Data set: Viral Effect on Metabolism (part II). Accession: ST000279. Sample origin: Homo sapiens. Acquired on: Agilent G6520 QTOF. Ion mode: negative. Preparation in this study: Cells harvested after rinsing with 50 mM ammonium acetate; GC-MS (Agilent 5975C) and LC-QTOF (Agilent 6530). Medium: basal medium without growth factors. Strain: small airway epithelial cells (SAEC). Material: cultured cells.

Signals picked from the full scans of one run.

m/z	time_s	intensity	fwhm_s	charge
261.130	1667	1.0e3	9	-
361.191	1667	1.0e3	31	-
195.035	1668	1.6e3	57	-
248.049	1669	1.6e3	12	-
415.273	1669	1.0e3	13	-
345.088	1672	2.0e3	132	-
254.025	1672	1.2e3	10	-
225.077	1673	1.4e3	21	-
237.091	1674	1.5e3	18	-
253.216	1675	1.5e3	16	-
194.981	1675	1.0e3	16	-
186.974	1678	2.0e3	154	-
293.176	1678	1.3e3	145	-
307.012	1679	1.8e3	89	-
263.102	1679	1.0e3	30	-
489.301	1680	1.3e3	12	-
345.002	1681	1.8e3	10	-
316.065	1681	1.1e3	19	-
435.282	1682	2.0e3	51	-
417.271	1682	1.1e3	15	-
365.109	1683	1.8e3	171	-
310.902	1683	1.7e3	95	-
418.251	1683	1.5e3	78	-
694.955	1684	1.9e3	361	-
430.974	1684	1.2e3	34	-
255.028	1684	1.1e3	15	-
271.081	1686	2.0e3	64	-
194.937	1686	1.9e3	28	-
237.088	1687	1.3e3	7	-
489.293	1688	1.0e3	8	-
608.378	1689	1.1e3	8	-
194.979	1689	1.0e3	10	-
248.050	1690	1.3e3	20	-
253.218	1691	1.9e3	15	-
254.022	1691	1.4e3	33	-
261.128	1691	1.1e3	12	-
236.174	1691	1.0e3	23	-
171.103	1691	1.0e3	99	-
391.245	1693	1.7e3	54	-
286.048	1693	1.4e3	35	-
214.914	1693	1.0e3	26	-
194.906	1694	1.8e3	31	-
176.930	1695	1.0e3	7	-
304.169	1696	1.2e3	24	-
271.027	1697	2.1e3	22	1
463.285	1697	1.3e3	16	-
119.136	1697	1.2e3	32	-
347.210	1697	1.1e3	68	-
297.151	1697	1.0e3	12	-
341.029	1698	1.7e3	187	-
194.983	1698	1.2e3	11	-
351.094	1699	2.1e3	234	-
248.051	1700	1.3e3	20	-
276.049	1700	1.2e3	190	-
191.020	1701	1.9e3	126	-
288.909	1701	1.2e3	15	-
430.976	1701	1.0e3	10	-
271.084	1702	2.1e3	6	-
210.924	1702	1.9e3	48	-
345.092	1702	1.6e3	7	-
417.269	1702	1.1e3	24	-
780.029	1703	1.1e3	100	-
423.091	1704	1.1e3	5	-
261.057	1705	2.0e3	99	-
234.049	1705	1.2e3	25	-
997.014	1705	1.2e3	141	-
530.965	1705	1.0e3	68	-
253.217	1706	2.0e3	40	-
365.106	1706	1.6e3	8	-
337.235	1706	1.5e3	119	-
326.021	1706	1.0e3	91	-
269.246	1707	1.2e3	19	-
112.986	1707	1.1e3	68	-
254.022	1707	1.1e3	19	-
304.166	1707	1.1e3	6	-
307.009	1708	1.9e3	8	-
194.935	1711	2.1e3	21	-
391.240	1712	1.2e3	47	-
325.184	1714	1.3e3	107	-
261.125	1714	1.2e3	28	-
383.116	1715	1.1e3	20	-
291.102	1716	1.7e3	107	-
268.156	1716	1.1e3	22	-
311.169	1720	1.3e3	81	-
210.926	1722	1.8e3	9	-
286.101	1722	1.7e3	75	-
608.383	1722	1.1e3	34	-
195.037	1723	1.5e3	27	-
325.185	1723	1.2e3	33	-
194.983	1723	1.2e3	42	-
476.323	1723	1.1e3	15	-
344.994	1724	1.7e3	24	-
263.102	1724	1.2e3	15	-
208.935	1726	3.0e3	320	-
225.078	1726	1.6e3	51	-
408.278	1726	1.1e3	39	-
336.898	1728	1.4e3	107	-
262.073	1728	1.4e3	21	-
178.985	1728	1.0e3	99	-
199.170	1729	1.4e3	129	-
304.170	1729	1.2e3	86	-
475.300	1730	1.2e3	66	-
352.036	1730	1.1e3	84	-
119.136	1730	1.0e3	24	-
261.127	1731	1.1e3	11	-
194.905	1733	1.6e3	13	-
254.022	1733	1.4e3	40	-
286.048	1734	1.4e3	106	-
463.289	1734	1.3e3	73	-
271.024	1735	1.9e3	9	-
435.273	1735	1.2e3	14	-
356.994	1735	1.2e3	109	-
262.076	1736	1.2e3	11	-
383.119	1737	1.2e3	28	-
156.949	1738	1.8e3	75	-
195.034	1739	1.3e3	13	-
271.028	1740	2.0e3	37	-
263.101	1740	1.1e3	11	-
347.213	1740	1.1e3	17	-
268.155	1741	1.1e3	51	-
344.999	1742	1.5e3	10	-
255.025	1744	1.6e3	66	-
446.274	1744	1.0e3	33	-
194.906	1745	1.4e3	9	-
418.252	1747	1.0e3	27	-
417.259	1748	1.0e3	8	-
205.054	1749	2.2e3	399	-
156.947	1749	1.9e3	15	-
459.306	1749	1.4e3	9	-
195.039	1750	1.1e3	19	-
237.091	1751	1.5e3	80	-
744.956	1751	1.2e3	25	-
423.095	1751	1.0e3	53	-
194.938	1752	1.9e3	16	-
210.926	1752	1.8e3	64	-
390.256	1752	1.5e3	8	-
307.012	1753	1.9e3	56	-
288.910	1756	1.3e3	136	-
361.191	1756	1.1e3	73	-
196.997	1757	1.5e3	9	-
263.101	1757	1.3e3	25	-
275.106	1758	2.2e3	178	-
473.286	1758	1.3e3	92	-
326.021	1758	1.1e3	66	-
263.043	1759	2.3e3	55	-
448.265	1760	1.3e3	38	-
325.183	1762	1.3e3	89	-
261.126	1762	1.1e3	23	-
271.025	1763	1.9e3	28	-
307.008	1764	1.8e3	9	-
297.152	1764	1.1e3	50	-
248.050	1765	1.6e3	22	-
262.074	1766	1.7e3	65	-
449.285	1766	1.2e3	39	-
183.008	1766	1.1e3	128	-
461.288	1767	1.2e3	7	-
258.921	1768	1.8e3	56	-
195.034	1768	1.3e3	20	-
194.983	1769	1.3e3	13	-
286.912	1770	2.9e3	293	-
344.990	1772	1.6e3	4	-
145.033	1772	1.0e3	31	-
390.251	1774	1.4e3	62	-
352.035	1774	1.2e3	48	-
461.293	1776	1.3e3	48	-
391.240	1779	1.1e3	30	-
194.934	1780	2.0e3	16	-
263.102	1781	1.1e3	15	-
253.217	1783	2.4e3	94	-
234.049	1784	1.3e3	53	-
365.256	1785	1.2e3	15	-
195.034	1785	1.1e3	13	-
261.128	1785	1.0e3	36	-
261.055	1786	1.5e3	11	-
196.996	1786	1.5e3	64	-
271.026	1788	1.7e3	10	-
388.815	1789	1.0e3	73	-
194.936	1790	2.0e3	9	-
318.148	1792	1.2e3	110	-
275.106	1793	2.2e3	212	-
475.299	1793	1.2e3	80	-
271.021	1795	1.6e3	14	-
448.263	1795	1.4e3	69	-
459.314	1795	1.3e3	9	-
180.992	1797	2.4e3	225	-
286.101	1797	2.0e3	73	-
969.001	1797	1.0e3	110	-
345.088	1801	1.8e3	197	-
263.104	1801	1.2e3	16	-
293.174	1803	1.2e3	7	-
352.033	1803	1.0e3	9	-
116.072	1804	1.4e3	345	-
459.308	1804	1.2e3	39	-
234.046	1805	1.2e3	13	-
261.058	1806	2.0e3	69	-
248.048	1806	1.8e3	27	-
210.926	1807	1.5e3	21	-
156.949	1808	1.8e3	51	-
253.071	1809	3.5e3	382	-
271.023	1809	1.6e3	16	-
263.044	1811	2.1e3	15	-
334.143	1811	1.3e3	215	-
183.007	1811	1.3e3	31	-
310.901	1811	1.2e3	82	-
194.984	1812	1.2e3	54	-
269.046	1812	1.1e3	28	-
255.029	1813	1.6e3	9	-
418.250	1813	1.1e3	34	-
605.997	1815	1.2e3	101	-
269.043	1817	1.1e3	67	-
307.012	1818	1.9e3	158	-
129.092	1819	1.2e3	158	-
341.029	1821	1.9e3	180	-
258.921	1821	1.6e3	160	-
194.936	1822	1.8e3	62	-
344.994	1823	1.4e3	19	-
352.037	1824	1.2e3	32	-
582.366	1824	1.0e3	109	-
327.015	1825	2.4e3	317	-
174.059	1825	2.1e3	174	-
291.103	1825	1.4e3	11	-
199.170	1826	1.5e3	92	-
234.924	1826	1.1e3	92	-
297.152	1827	1.1e3	38	-
352.857	1827	1.1e3	17	-
271.024	1828	1.6e3	12	-
192.070	1829	1.5e3	101	-
326.020	1829	1.2e3	35	-
180.991	1830	2.0e3	6	-
365.252	1830	1.4e3	36	-
461.288	1830	1.1e3	20	-
210.927	1831	1.4e3	20	-
291.104	1832	1.2e3	5	-
390.250	1832	1.2e3	88	-
365.109	1835	1.6e3	43	-
183.008	1835	1.1e3	39	-
459.309	1835	1.0e3	106	-
336.895	1836	1.1e3	9	-
461.294	1836	1.1e3	14	-
194.905	1836	1.1e3	10	-
263.044	1838	2.3e3	30	-
215.036	1838	1.8e3	185	-
263.040	1840	2.3e3	7	-
286.046	1840	1.0e3	31	-
119.136	1841	1.3e3	97	-
461.288	1841	1.1e3	19	-
337.235	1842	1.6e3	82	-
352.036	1842	1.5e3	61	-
254.020	1843	1.0e3	10	-
311.168	1845	1.3e3	92	-
248.052	1846	1.7e3	47	-
434.292	1848	1.3e3	17	-
449.281	1848	1.0e3	46	-
194.938	1849	1.5e3	11	-
344.992	1849	1.4e3	29	-
171.139	1850	2.9e3	387	-
204.913	1850	1.2e3	90	-
234.049	1852	1.4e3	57	-
194.056	1852	1.1e3	52	-
365.253	1852	1.0e3	10	-
297.151	1853	1.1e3	35	-
369.102	1854	1.0e3	53	-
250.032	1855	1.1e3	11	-
380.975	1858	2.3e3	165	-
530.965	1859	1.1e3	126	-
1041.042	1861	3.2e3	4	1
261.057	1862	2.0e3	105	-
448.263	1868	1.3e3	29	-
461.294	1868	1.1e3	35	-
194.937	1869	1.8e3	17	-
365.258	1870	1.1e3	16	-
155.947	1872	1.9e3	15	-
271.024	1873	1.7e3	6	-
263.041	1874	2.5e3	29	-
230.991	1876	2.8e3	74	-
255.026	1876	1.9e3	135	-
237.091	1878	1.6e3	99	-
183.007	1879	1.0e3	26	-
132.997	1880	1.7e3	127	-
940.001	1881	2.8e3	191	-
199.170	1881	1.6e3	115	-
956.974	1881	1.0e3	169	-
984.996	1881	1.0e3	69	-
263.103	1882	1.1e3	32	-
447.269	1883	1.0e3	10	-
241.217	1884	2.2e3	350	-
116.999	1884	1.1e3	54	-
194.058	1884	1.0e3	23	-
326.022	1885	1.1e3	41	-
473.281	1886	1.0e3	10	-
250.033	1888	1.0e3	14	-
274.053	1889	3.0e3	370	-
594.962	1889	1.7e3	279	-
188.939	1889	1.1e3	17	-
311.169	1892	1.0e3	8	-
197.000	1893	1.4e3	5	-
176.982	1893	1.1e3	40	-
262.074	1894	1.5e3	158	-
448.262	1894	1.2e3	64	-
365.259	1895	1.2e3	27	-
344.990	1896	1.3e3	12	-
288.910	1897	1.1e3	12	-
196.995	1898	1.3e3	29	-
195.033	1899	1.1e3	11	-
325.183	1900	1.2e3	73	-
291.101	1902	1.4e3	73	-
344.994	1902	1.1e3	8	-
461.294	1902	1.1e3	25	-
312.985	1903	1.3e3	8	-
336.898	1903	1.0e3	33	-
119.135	1904	1.2e3	23	-
255.026	1906	2.2e3	77	-
211.064	1906	1.7e3	285	-
286.047	1908	1.2e3	54	-
326.020	1909	1.0e3	54	-
365.262	1910	1.3e3	8	-
155.947	1911	1.4e3	117	-
237.091	1911	1.4e3	86	-
316.062	1911	1.0e3	165	-
407.278	1912	1.4e3	69	1
271.019	1915	1.2e3	8	-
530.964	1915	1.1e3	110	-
176.981	1916	1.0e3	11	-
307.012	1917	1.8e3	53	-
156.951	1918	1.5e3	12	-
125.007	1918	1.1e3	112	-
311.169	1920	1.2e3	56	-
188.938	1920	1.1e3	7	-
365.258	1920	1.0e3	9	-
194.983	1920	1.0e3	8	-
430.973	1921	1.6e3	184	-
339.200	1921	1.1e3	21	-
434.286	1921	1.1e3	27	-
119.135	1922	1.1e3	9	-
473.280	1922	1.0e3	23	-
210.923	1923	1.4e3	7	-
156.948	1925	1.5e3	34	-
143.108	1926	3.4e3	368	-
230.989	1926	2.7e3	12	-
248.053	1927	1.7e3	16	-
365.263	1928	1.3e3	37	-
318.148	1931	1.4e3	67	-
263.100	1931	1.1e3	6	-
194.986	1931	1.1e3	12	-
130.993	1932	2.5e3	195	-
248.049	1932	1.6e3	46	-
312.987	1932	1.5e3	74	-
186.973	1932	1.2e3	8	-
291.102	1934	1.5e3	30	-
352.036	1935	1.0e3	21	-
220.065	1936	1.4e3	44	-
287.101	1936	1.1e3	56	-
210.924	1936	1.1e3	9	-
744.952	1937	2.0e3	255	-
271.021	1937	1.6e3	20	-
194.056	1938	1.2e3	49	-
447.273	1938	1.2e3	51	-
129.092	1939	1.5e3	93	-
116.999	1939	1.1e3	55	-
341.032	1941	1.5e3	16	-
183.007	1942	1.5e3	56	-
134.973	1942	1.1e3	9	-
215.036	1943	1.9e3	121	-
352.035	1943	1.2e3	28	-
269.247	1943	1.2e3	149	-
286.102	1944	2.0e3	171	-
291.099	1946	1.2e3	12	-
196.996	1946	1.1e3	21	-
276.049	1946	1.1e3	124	-
334.143	1946	1.1e3	67	-
174.956	1947	2.0e3	100	-
210.927	1947	1.2e3	23	-
344.989	1949	1.3e3	12	-
122.968	1950	2.3e3	248	-
344.996	1950	1.2e3	10	-
244.988	1950	1.0e3	12	-
248.053	1951	1.6e3	22	-
414.252	1951	1.2e3	87	1
230.992	1953	2.5e3	11	-
265.030	1954	1.0e3	24	-
780.027	1955	1.1e3	101	-
188.940	1955	1.1e3	89	-
174.959	1956	1.4e3	8	-
271.018	1956	1.3e3	12	-
383.123	1956	1.1e3	20	-
194.938	1957	1.7e3	22	-
444.973	1957	1.5e3	25	-
263.042	1958	2.4e3	97	-
327.016	1959	2.0e3	58	-
248.050	1960	1.9e3	19	-
337.235	1961	1.8e3	110	-
344.990	1962	1.3e3	27	-
352.856	1963	1.1e3	63	-
156.950	1964	1.2e3	9	-
269.043	1965	1.6e3	145	-
881.025	1965	1.3e3	213	-
347.009	1965	1.1e3	11	-
307.012	1967	1.8e3	54	-
276.048	1967	1.0e3	24	-
262.075	1968	1.4e3	26	-
